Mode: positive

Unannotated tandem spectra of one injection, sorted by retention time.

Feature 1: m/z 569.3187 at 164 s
strong (>30%): 569.3121
medium (5-30%): 539.1003 181.0584 182.0516 407.0907 408.9684 189.0866 191.1556 420.1163 133.0854 292.0539 339.2014 486.8367
weak (<5%): 215.0851 216.9680 254.0208 268.1607 314.0511

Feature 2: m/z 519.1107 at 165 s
strong (>30%): 519.1151
medium (5-30%): 501.0957 471.1645 391.1102 428.0307 348.0695 417.1606 346.1085 453.0843 164.9194 267.1654 289.1137 432.5084 329.1292 322.0361 517.1297 181.0480 317.0436

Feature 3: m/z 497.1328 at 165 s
strong (>30%): 181.0510
medium (5-30%): 182.0519 343.1023 495.1857 325.0837 155.0746
weak (<5%): 344.1070

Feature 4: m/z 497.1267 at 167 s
strong (>30%): 181.0501
medium (5-30%): 182.0548 343.1029 325.0974 495.2120 199.0621 127.0333
weak (<5%): 495.2776 155.0692

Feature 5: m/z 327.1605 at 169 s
strong (>30%): 137.0609 327.1606 163.0730 133.0647 295.1321
medium (5-30%): 151.0760 296.1375 325.1645 325.2008 145.0655 164.0806 291.1007 135.0890 277.1102 203.1050 298.0666 151.0360 156.9722

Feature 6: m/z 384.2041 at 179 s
strong (>30%): 384.2052
medium (5-30%): 372.0125 373.7238 184.0615 231.0590 153.1196 381.6837 115.0737 254.1479 89.0550 144.1079 323.0769 113.0624 183.0206 279.1337 320.1726 309.9693 321.1199

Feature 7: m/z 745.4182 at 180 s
strong (>30%): 745.4244
medium (5-30%): 622.0363 222.0397 237.0396 181.0477 323.1113 389.2048 651.7280 595.7134 631.1509 646.1827 649.1097 354.0916 502.0028 137.0599 462.1265 570.1384 290.0058

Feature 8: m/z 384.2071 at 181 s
strong (>30%): 384.2063
medium (5-30%): 205.1349 267.1239 279.1971 112.9902 361.0288 142.0741 189.0004 278.0701 359.6822 340.0713 318.9029 355.1409 381.6960 150.9724 177.1214 264.9574 293.1098

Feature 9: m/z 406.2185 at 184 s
strong (>30%): 406.2156
medium (5-30%): 144.0785 84.9577 123.0853 341.4205 247.9401 276.1567 319.0177 403.7124 294.1588 339.0751 260.0179 313.0501 386.1779 271.0443 287.1369 333.0892 191.0637

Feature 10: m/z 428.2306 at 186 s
strong (>30%): 428.2322
medium (5-30%): 425.7172 246.9239 157.0424 377.0061 145.0270 172.1129 196.0906 426.2060 89.0583 165.0965 344.1383 123.1126 155.1088 249.0908 350.0600
weak (<5%): 239.1788 269.0543

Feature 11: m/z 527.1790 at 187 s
strong (>30%): 181.0487
medium (5-30%): 199.0617 182.0544 185.0830 343.0995 155.0690 186.0859 185.0495 209.0874 507.1307 110.0378 480.0653 275.0927 383.1668 524.2858 153.0482 438.1070 439.1630

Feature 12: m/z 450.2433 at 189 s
strong (>30%): 450.2492
medium (5-30%): 447.7336 133.0933 160.1234 447.2339 447.7848 185.0488 365.1337 155.1145 312.9557 352.1305 425.7261 315.1470 181.0375 199.0463 400.1800 133.0778 175.0722

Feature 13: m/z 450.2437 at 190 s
strong (>30%): 450.2426
medium (5-30%): 447.2338 232.1313 370.1249 219.0158 96.0757 447.7296 181.0511 399.2072 172.0443 199.0723 405.1425 431.2192 351.4162 256.0513 284.0746 319.1060 346.0814

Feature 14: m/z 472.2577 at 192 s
strong (>30%): 472.2616
medium (5-30%): 372.0575 469.2555 461.2770 144.0770 214.9246 315.9251 196.0827 433.0893 161.1207 307.7248 376.2701 386.0768 390.0842 215.0633 239.9258 157.0171 271.9316

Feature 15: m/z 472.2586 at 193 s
strong (>30%): 472.2567
medium (5-30%): 470.2803 456.2761 469.7469
weak (<5%): 373.2531 133.0874 144.0769 166.0955 456.1123 89.0590 192.0780 317.0017 329.0871 197.1095 316.6569 335.0789 254.9874 420.0344

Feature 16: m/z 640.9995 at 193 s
strong (>30%): 641.0023 602.0373
medium (5-30%): 538.0015 334.9483 498.0019 601.9941 336.1017 447.9282 566.1769 409.0842 457.9812 599.4571 337.9686 173.1273 373.9633 525.2269 539.9967 638.1946

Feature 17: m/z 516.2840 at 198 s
strong (>30%): 516.2869
medium (5-30%): 513.7825 254.1478 173.0808 491.9070 391.1113 401.0204 352.1514 389.1089 493.9686 480.1635 506.3094 513.2314 440.0584 481.2394 81.0693 89.0591 92.0643

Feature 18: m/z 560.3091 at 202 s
strong (>30%): 560.3105
medium (5-30%): 557.2938 513.1644 363.1234 440.0444 385.0891 207.0481 557.8264 220.0728 141.9906 197.0202 319.1004 326.7759 363.1580 558.1882 558.3563 239.1459 342.9915

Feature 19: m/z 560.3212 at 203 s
strong (>30%): 221.1380 558.2910 540.0579 431.1383 408.0929 243.1272 433.1212 511.0473 177.1093 133.0825 266.9293 244.9193 319.0139 346.0747 369.0372 421.0975 540.3268 311.1167

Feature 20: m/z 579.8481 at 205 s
strong (>30%): 207.0555 436.1360 545.1437 107.0512 325.0544 425.4973 466.1558 299.9427 392.9759 435.0575 491.1214 577.2719 245.1440 217.1479 241.0063 535.0227 577.8679 560.5387

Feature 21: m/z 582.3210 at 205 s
strong (>30%): 582.3198
medium (5-30%): 221.1372 437.1801 144.0620 220.0583 333.1862 307.0463 415.0676 458.0626 580.3593 168.1058 200.1262 437.8120 132.0744 302.0512 499.1288 221.1120 515.6288

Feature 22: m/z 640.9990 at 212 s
strong (>30%): 640.9990 602.0184 562.0096
medium (5-30%): 309.1230 458.9522 232.1336 511.1491 370.8998 637.8816 557.5998 278.0248 282.9689 381.0928 228.8901 359.0158 517.9759 221.1091 331.0526

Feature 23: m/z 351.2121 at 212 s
strong (>30%): 351.2169
medium (5-30%): 349.1870 247.0816 310.9131 349.1357 268.1147 112.9160 183.1005 348.0044 247.9310 314.1596
weak (<5%): 165.0889 185.1447 242.9640 85.0649 253.9866 186.0104 205.9578

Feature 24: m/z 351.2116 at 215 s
strong (>30%): 351.2159
medium (5-30%): 349.2056 341.6601 274.1331 268.1797 227.0927 191.0939 290.0530 297.0704 329.0008 141.1200 293.0568 85.0607 141.0453 232.9936 301.1808 349.1656 291.0798

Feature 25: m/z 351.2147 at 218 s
strong (>30%): 351.2133
medium (5-30%): 349.1945 335.9676 333.1918 233.0720 292.0479 235.9257 349.1460 311.0106
weak (<5%): 159.0796 336.0973 338.9854 347.9839 218.0611 311.0345 289.1025 297.1171 303.1861

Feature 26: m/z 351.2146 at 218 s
strong (>30%): 351.2129
medium (5-30%): 349.2022 168.0779 272.9183 107.0823 245.0300 289.1425 330.3304 101.0042 223.0647 244.9325 337.1058 105.0701 332.2291 213.0470 297.0284 325.0904 349.1629

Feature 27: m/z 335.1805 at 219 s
strong (>30%): 333.1563 333.2007 151.0704 151.0979 241.9869 259.0252 287.0172 280.0870 83.0484 298.0446 211.0832 221.0566 288.3365 263.1675 270.9745 89.0529 167.0715 296.0728

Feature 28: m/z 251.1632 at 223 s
strong (>30%): 251.1631
medium (5-30%): 175.0683 123.0394 133.1124 123.0793 191.1443 234.0842 171.0559 173.0387 211.1322 205.0376 208.9765 172.9964 246.9899 207.0723

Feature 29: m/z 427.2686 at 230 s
strong (>30%): 427.2654
medium (5-30%): 425.2640 335.2208 357.0291 363.7241 253.1046 139.0408 325.0609 383.2019 243.9277 395.1254 185.1033 115.0599 181.0906 356.2175 233.0643 339.0574 401.0742

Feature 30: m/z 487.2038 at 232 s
strong (>30%): 325.1426
medium (5-30%): 326.1594 177.0526 293.1160 153.0594 485.2807 111.0669 178.0599 353.3713 463.2538 321.1414 133.0610 89.0609 238.0807 115.0562 177.1156 324.2164 447.0846

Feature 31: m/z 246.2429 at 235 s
strong (>30%): 246.2438
medium (5-30%): 227.1850 228.1095 223.9606 220.9925 141.0905
weak (<5%): 210.1566 162.9631 135.0535 106.0874 185.0526 186.0963 198.1859 144.0255 219.0985 243.0559 228.2325 205.0987

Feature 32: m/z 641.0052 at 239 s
strong (>30%): 181.0507 602.0165
medium (5-30%): 442.9913 602.8146 420.0965 582.0100 638.6050 263.1031 387.2034 477.9496 165.0874 272.9565 364.0295 488.0465 374.8595 398.4301 505.3089 407.6510

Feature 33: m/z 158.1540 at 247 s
strong (>30%): 158.1559
medium (5-30%): 102.0953 146.0857 132.9577 152.9519
weak (<5%): 126.0041

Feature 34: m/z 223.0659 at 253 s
strong (>30%): 209.0136 216.9684 184.0916 205.1494 213.1133 210.1487 160.0000 199.9911 207.0327 133.0100 191.0009 210.0096 149.0089

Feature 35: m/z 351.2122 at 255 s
strong (>30%): 351.2165
medium (5-30%): 349.1938 161.0938 183.1044 220.1861 337.9896 177.0332 247.1115 319.1974 196.1351 309.1147 134.0912 304.0998 282.9492 313.0672 213.0804
weak (<5%): 301.3074 183.0253

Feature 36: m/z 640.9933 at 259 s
strong (>30%): 640.9951 500.7861 298.0376 514.4889 175.0332 415.9859 461.0175 163.0014 216.0077 373.0395 466.0489 379.1560 346.9881 349.0820 415.0625 565.3102 630.0117 247.0787

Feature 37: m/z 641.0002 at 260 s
strong (>30%): 195.0172 125.0978 396.4853 309.9570 609.3499 455.9807 168.0690 352.0194 480.0372 267.0275 613.6966 637.3945 566.9844 602.0159 221.0795 411.1974 427.3535 463.2349

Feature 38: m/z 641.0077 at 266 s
strong (>30%): 602.0176 641.0012 542.0145 516.0120 500.0018 614.4196 476.4206 465.9814 477.0406 495.0439 455.9775 578.0321 372.0001 400.0241 569.0930 213.1243 248.1324 131.0874

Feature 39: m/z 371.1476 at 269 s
strong (>30%): 371.1504 247.9317 320.2016
medium (5-30%): 349.0068 311.9639 276.1385 158.0233 170.0612 348.7005 338.7304 351.9687 355.2493 179.1035 359.9989 369.0354 267.9880 335.2072 204.0217

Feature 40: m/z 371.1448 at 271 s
strong (>30%): 349.0034 348.0132 247.9333 337.9968 358.0097 357.7408
medium (5-30%): 327.9580 180.9911 339.0051 348.7276 239.2019 217.9841 229.9078 316.9417 283.1786 290.1497 224.0604 145.0477

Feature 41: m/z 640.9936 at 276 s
strong (>30%): 602.0253 639.3771 627.4295 151.0720 454.0227 521.9984 423.0974 254.2221 432.2633 621.9518 375.9834 551.4797 188.1061 512.3046 538.0155 167.0125 285.2351 416.9116

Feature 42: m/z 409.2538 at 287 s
strong (>30%): 409.2554
medium (5-30%): 407.1979 154.9444 381.9245 305.1042 309.2035 95.0841 290.9087 296.0440 146.1062 158.9740 289.1152 233.0740 349.1610 289.9479 350.0697 153.0130 407.1188

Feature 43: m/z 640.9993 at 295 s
strong (>30%): 641.0058 603.0436 602.0518 421.0471 558.6516
medium (5-30%): 288.2204 581.9862 459.0241 481.1898 319.0649 455.9802 527.6203 623.3689 559.5770 480.0226 205.1457 440.0020 555.8047

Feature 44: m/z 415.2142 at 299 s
strong (>30%): 119.0868
medium (5-30%): 133.0650 111.0456 155.1039 108.0822 135.0823 111.0166 371.0954 284.0986 229.0390 207.0217 91.0487 355.1808 353.0205 395.0538 98.9727 151.0475 251.0576

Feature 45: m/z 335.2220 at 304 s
strong (>30%): 335.2180
medium (5-30%): 333.2059 178.9141 292.7617 265.1367 185.0446
weak (<5%): 304.1588 299.1610 299.0068 264.2052 304.8985 321.0326 147.0427 195.1402 227.0734 255.0121 256.1826 319.1967

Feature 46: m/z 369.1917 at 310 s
strong (>30%): 349.0055 360.0111 137.0993 358.0109 351.0767
medium (5-30%): 151.1132 344.2618 320.0095 265.9417 234.9937 253.0411 287.9652 151.9423 301.0821 200.0843 113.1370 248.9657 294.2103

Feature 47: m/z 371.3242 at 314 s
strong (>30%): 268.2630 329.0034 350.0002 318.0161 338.9999 229.0551 231.0773 240.0721 97.1021 191.9485 307.7199 366.1346 212.9128 297.9838 263.0872 137.0318 230.0149 348.0078

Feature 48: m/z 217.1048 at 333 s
strong (>30%): 217.1043
medium (5-30%): 97.1061 188.0865 198.1110 151.0525 184.0909 134.8893 165.0690 206.0273

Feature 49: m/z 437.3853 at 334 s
strong (>30%): 437.3857
medium (5-30%): 435.3117 157.0993 426.5019 416.0096 106.0374 121.0992 394.0638 422.1695 390.2746 419.0217 395.2055 349.9666 145.0540 395.9993 207.1359 386.0201 193.9214

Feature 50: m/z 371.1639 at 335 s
strong (>30%): 277.2182 348.9985 351.2481 245.9287 248.1525 159.1158 278.2220 329.0073 369.2116 331.9466 351.1004 351.2116 159.0964 93.0688 253.9415 355.3177 249.9297 271.9289

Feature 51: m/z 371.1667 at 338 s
strong (>30%): 371.1646
medium (5-30%): 346.2121 348.7246 298.9859 329.0012 223.0757 339.0058 210.0029 349.0067 364.1823 323.0402 338.0440 263.9541 77.0218 268.9405 278.0928 355.9333 163.0716

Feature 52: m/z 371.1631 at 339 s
strong (>30%): 371.1644 349.0034 351.0030
medium (5-30%): 338.7513 247.9378 348.7428 348.1952 277.2121 353.6586 113.0586 185.1348 345.7699 369.0001 333.8702 189.0370 255.1482 288.7297 348.6702

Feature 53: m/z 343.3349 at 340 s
strong (>30%): 343.3354 282.2788
medium (5-30%): 283.2888 297.0562 115.0882 311.1342 234.0018 259.9916 207.0316 83.0860 228.0643 340.8920
weak (<5%): 209.1936 284.9948 323.2978 179.1816 202.9464 280.3152

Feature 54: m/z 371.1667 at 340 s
strong (>30%): 371.1696 358.0105
medium (5-30%): 349.0094 286.0628 272.1143 331.9491 360.0032 151.1126 245.0387 312.9442 250.0191 290.9236 349.7438 237.1114 277.9787 291.1863 348.0038 328.9977

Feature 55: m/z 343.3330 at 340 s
strong (>30%): 282.2770 343.3369 283.2812
medium (5-30%): 326.3072 341.2085 327.2108 299.2151 320.0738 215.0274 190.1243 297.9872 321.1485 239.2010 251.0929 341.2439 341.2680 337.0525 341.3105

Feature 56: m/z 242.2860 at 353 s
strong (>30%): 242.2860
medium (5-30%): 229.1505 192.0706

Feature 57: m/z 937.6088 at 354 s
strong (>30%): 937.6025
medium (5-30%): 448.3518 630.2744 707.7673 551.1828 563.2552 275.1700 544.9808 272.9273 294.0089 847.5392 890.1541 483.1192 549.1229 609.0452 297.1394 823.6663 897.0291

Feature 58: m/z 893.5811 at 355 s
strong (>30%): 893.5788
medium (5-30%): 379.0279 362.6796 587.2720 465.3127 509.6125 783.4783 297.9680 779.4510 802.1648 279.0276 372.1520 465.0913 469.2431 751.0087 871.0781 277.1473 562.4804

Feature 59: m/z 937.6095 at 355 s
strong (>30%): 937.6057
medium (5-30%): 590.9941 345.1849 257.1587 322.9072 433.7549 427.0747 500.2361 824.5140 81.0704 686.2667 875.0127 737.6976 934.5792 317.2152 492.6630 935.3636 382.1168

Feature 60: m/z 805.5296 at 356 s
strong (>30%): 805.5281
medium (5-30%): 368.0190 630.3593 308.2024 400.1573 569.3228 751.3984 327.1628 782.0352 146.9221 419.1755 599.0464 351.1828 523.1685 593.1560 606.7924 641.0110 720.6779

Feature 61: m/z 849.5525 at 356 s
strong (>30%): 849.5540
medium (5-30%): 304.0518 385.1831 354.1649 565.0384 299.0830 317.1796 81.0702 587.4336 751.5105 816.7960 783.2131 824.4156 169.0889 449.1391 457.1236 793.3457 377.3807

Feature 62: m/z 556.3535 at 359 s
strong (>30%): 556.3480
medium (5-30%): 133.0884 545.8609 332.9825 499.1662 249.1768 154.9305 374.2855 311.2326 513.2162 464.4515 535.3157 240.0098 411.1536 554.3771 85.1005 316.2255 219.0679

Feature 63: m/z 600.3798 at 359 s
strong (>30%): 221.1399 133.0864 292.2221 323.0575 506.1180 199.1301 315.2071 597.3995 177.1137 598.2444 597.9102 80.0532 387.0221 432.1312 169.0250 469.1627 556.6328 342.1913

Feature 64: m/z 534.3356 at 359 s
strong (>30%): 534.3360
medium (5-30%): 133.0877 293.1854 531.3356 531.3949 320.1971 221.1397 187.9975 407.9027 225.1063 272.1978 378.3605 91.0666 231.0919 149.1361 244.9640 415.2976 502.1359

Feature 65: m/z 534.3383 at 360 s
strong (>30%): 534.3394
medium (5-30%): 133.0863 531.3344 89.0613 210.1221 417.7360 80.0560 159.1041 177.1104 378.3580 531.8412 102.0665 509.1567 130.0143 437.2906 475.6535 508.2417 462.8848

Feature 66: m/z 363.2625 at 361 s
strong (>30%): 363.2646
medium (5-30%): 281.2430 289.1458 205.0264 341.1994 207.1268 245.8927 312.9969 304.1728 321.1246 356.2724
weak (<5%): 233.0621 339.0385 346.2707 317.1508 345.2139

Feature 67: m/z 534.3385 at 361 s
strong (>30%): 534.3344
medium (5-30%): 133.0841 531.3528 243.1539 392.7305 324.1958 511.1994 394.0797 145.0930 375.0533 406.2574
weak (<5%): 89.0691 99.1074 213.2326 510.1031 378.3462 97.1043 199.1177

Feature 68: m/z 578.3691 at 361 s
strong (>30%): 578.3612
medium (5-30%): 177.1064 568.3996 80.0555 268.0968 199.1266 355.2734 276.1509 433.2060 528.3188 499.5023 552.2391 570.3154 113.0697 526.1078 576.3517 101.0632 215.0325

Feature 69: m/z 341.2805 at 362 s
strong (>30%): 131.0819 341.2829 114.0560
medium (5-30%): 113.0710 211.2067 137.1344 295.0257 318.0396 212.9230 240.0054 179.0688 199.0402 291.1924 232.0622 288.0638 282.0971 227.0734 323.2325

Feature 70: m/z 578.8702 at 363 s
strong (>30%): 578.8661
medium (5-30%): 575.8609 576.3653 576.2941 200.1285 370.9131 133.0607 177.1158 576.5640 468.9964 466.1530 113.1347 522.3649 95.0846 230.0746 323.1191 464.0409 476.3396

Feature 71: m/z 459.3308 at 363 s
strong (>30%): 459.3305
medium (5-30%): 433.1939 456.2064 277.0069
weak (<5%): 371.1627 451.1939 308.2761 438.2086 415.1997 171.0635 277.1030 373.1201 439.2486 99.0282 82.0683 186.1124 373.7167 313.0753

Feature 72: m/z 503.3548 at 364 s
strong (>30%): 503.3581
medium (5-30%): 433.1879 451.2055 456.2089 438.2054 434.1890 133.0868 279.0121 415.1815 416.1871 258.9951 398.1679 397.1790 474.2333 501.8042 131.0811 501.3828 384.2352

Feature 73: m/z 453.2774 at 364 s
strong (>30%): 453.2762
medium (5-30%): 227.2038 451.2439 450.2735 436.2789 450.4259 133.0832 279.0362 420.2047 141.1675 173.0854 113.0681 142.0889 263.1752 369.7350 439.3357 174.0770 403.0387

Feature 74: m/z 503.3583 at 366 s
strong (>30%): 503.3594 415.1833
medium (5-30%): 456.2198 433.1989 451.2062 434.2003 501.3531 397.1794 240.9777 188.1273 500.9705 416.1858 453.2947 210.1164 130.9308 478.8720 253.1434 351.2339
